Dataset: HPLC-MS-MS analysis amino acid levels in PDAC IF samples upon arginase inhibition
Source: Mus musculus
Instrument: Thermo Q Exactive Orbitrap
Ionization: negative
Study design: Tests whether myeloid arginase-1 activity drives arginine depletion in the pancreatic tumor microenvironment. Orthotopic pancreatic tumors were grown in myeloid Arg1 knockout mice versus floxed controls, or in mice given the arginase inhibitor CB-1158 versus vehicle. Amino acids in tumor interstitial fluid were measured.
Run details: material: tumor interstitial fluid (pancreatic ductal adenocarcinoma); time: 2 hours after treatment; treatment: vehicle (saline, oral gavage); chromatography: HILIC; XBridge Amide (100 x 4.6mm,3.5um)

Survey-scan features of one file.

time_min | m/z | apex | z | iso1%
7.86 | 304.2365 | 6.7e4 | - | -
7.86 | 313.0347 | 6.3e4 | - | -
7.86 | 236.0208 | 5.5e4 | - | -
7.86 | 186.1136 | 3.6e4 | - | -
7.88 | 271.0039 | 8.0e5 | - | -
7.88 | 89.0340 | 2.5e5 | - | -
7.88 | 281.9965 | 2.1e5 | - | -
7.88 | 182.0322 | 2.0e5 | - | -
7.88 | 123.7229 | 1.3e5 | - | -
7.88 | 499.0519 | 1.2e5 | - | -
7.88 | 173.0568 | 1.1e5 | - | -
7.88 | 250.0198 | 1.0e5 | - | -
7.88 | 128.0069 | 7.1e4 | - | -
7.88 | 207.9687 | 6.6e4 | - | -
7.88 | 254.0339 | 5.4e4 | - | -
7.88 | 81.9532 | 4.9e4 | - | -
7.88 | 251.9949 | 4.6e4 | - | -
7.88 | 60.0198 | 4.2e4 | - | -
7.88 | 63.9618 | 3.7e4 | - | -
7.91 | 287.0522 | 6.3e5 | 1 | 10
7.91 | 334.0817 | 2.3e5 | - | -
7.91 | 123.3666 | 1.4e5 | - | -
7.91 | 374.0369 | 1.2e5 | - | -
7.91 | 272.9998 | 9.6e4 | - | -
7.91 | 132.0303 | 8.5e4 | - | -
7.91 | 411.9935 | 8.5e4 | - | -
7.91 | 346.9905 | 7.8e4 | - | -
7.91 | 327.2332 | 7.7e4 | - | -
7.91 | 130.0588 | 7.2e4 | - | -
7.93 | 124.0455 | 5.9e5 | - | -
7.93 | 181.0289 | 2.0e5 | - | -
7.93 | 106.9808 | 1.2e5 | - | -
7.93 | 112.0234 | 7.5e4 | - | -
7.93 | 158.0458 | 5.7e4 | - | -
7.93 | 107.0236 | 5.3e4 | - | -
7.96 | 288.9744 | 1.2e5 | - | -
7.96 | 123.9056 | 8.3e4 | - | -
7.96 | 139.0513 | 6.2e4 | - | -
7.96 | 144.0455 | 5.6e4 | - | -
7.96 | 297.2436 | 5.6e4 | - | -
7.96 | 208.0064 | 4.5e4 | - | -
7.98 | 306.0865 | 6.9e5 | 1 | 15
7.98 | 123.9689 | 4.1e5 | - | -
7.98 | 316.0346 | 3.6e5 | - | -
7.98 | 271.1035 | 1.7e5 | - | -
7.98 | 174.0409 | 1.5e5 | - | -
7.98 | 297.0464 | 1.4e5 | - | -
7.98 | 166.0229 | 1.2e5 | - | -
7.98 | 105.0458 | 7.9e4 | - | -
7.98 | 88.9635 | 7.8e4 | - | -
7.98 | 172.0254 | 7.7e4 | - | -
7.98 | 158.9391 | 7.0e4 | - | -
7.98 | 143.0542 | 4.3e4 | - | -
8.00 | 300.0396 | 6.1e5 | - | -
8.00 | 173.0819 | 3.7e5 | - | -
8.00 | 298.0237 | 2.7e5 | - | -
8.00 | 128.0717 | 2.4e5 | - | -
8.00 | 311.0621 | 2.0e5 | - | -
8.00 | 163.0249 | 1.7e5 | - | -
8.00 | 317.1093 | 1.5e5 | - | -
8.00 | 285.0828 | 1.3e5 | - | -
8.00 | 119.0728 | 1.2e5 | - | -
8.00 | 114.9364 | 1.1e5 | - | -
8.00 | 167.8777 | 1.0e5 | - | -
8.00 | 259.1300 | 1.0e5 | - | -
8.00 | 433.9753 | 8.5e4 | - | -
8.00 | 364.0922 | 7.9e4 | - | -
8.00 | 368.9813 | 7.7e4 | - | -
8.00 | 223.9816 | 7.4e4 | - | -
8.00 | 345.1044 | 5.2e4 | - | -
8.00 | 203.0927 | 4.9e4 | - | -
8.00 | 116.9346 | 4.9e4 | - | -
8.00 | 299.0985 | 4.6e4 | - | -
8.03 | 226.0124 | 5.1e5 | - | -
8.03 | 327.0571 | 4.5e5 | - | -
8.03 | 281.0516 | 3.8e5 | 1 | 14
8.03 | 115.0037 | 3.5e5 | - | -
8.03 | 281.2486 | 2.4e5 | 1 | 25
8.03 | 158.9120 | 1.9e5 | - | -
8.03 | 263.0409 | 1.7e5 | - | -
8.03 | 228.0090 | 1.7e5 | - | -
8.03 | 181.9662 | 1.6e5 | - | -
8.03 | 197.9400 | 1.5e5 | - | -
8.03 | 196.0588 | 1.4e5 | - | -
8.03 | 211.0016 | 1.1e5 | - | -
8.03 | 212.0330 | 1.1e5 | - | -
8.03 | 241.0930 | 1.1e5 | - | -
8.03 | 247.0402 | 1.1e5 | - | -
8.03 | 367.0524 | 9.7e4 | - | -
8.03 | 323.0795 | 8.1e4 | - | -
8.03 | 115.0532 | 7.4e4 | - | -
8.03 | 202.0729 | 7.4e4 | - | -
8.03 | 244.0673 | 6.9e4 | - | -
8.03 | 61.0201 | 5.3e4 | - | -
8.03 | 122.0742 | 3.6e4 | - | -
8.03 | 234.9756 | 3.4e4 | - | -
8.05 | 254.0154 | 4.6e5 | - | -
8.05 | 112.9880 | 3.1e5 | - | -
8.05 | 119.0666 | 2.7e5 | - | -
8.05 | 174.0171 | 2.6e5 | - | -
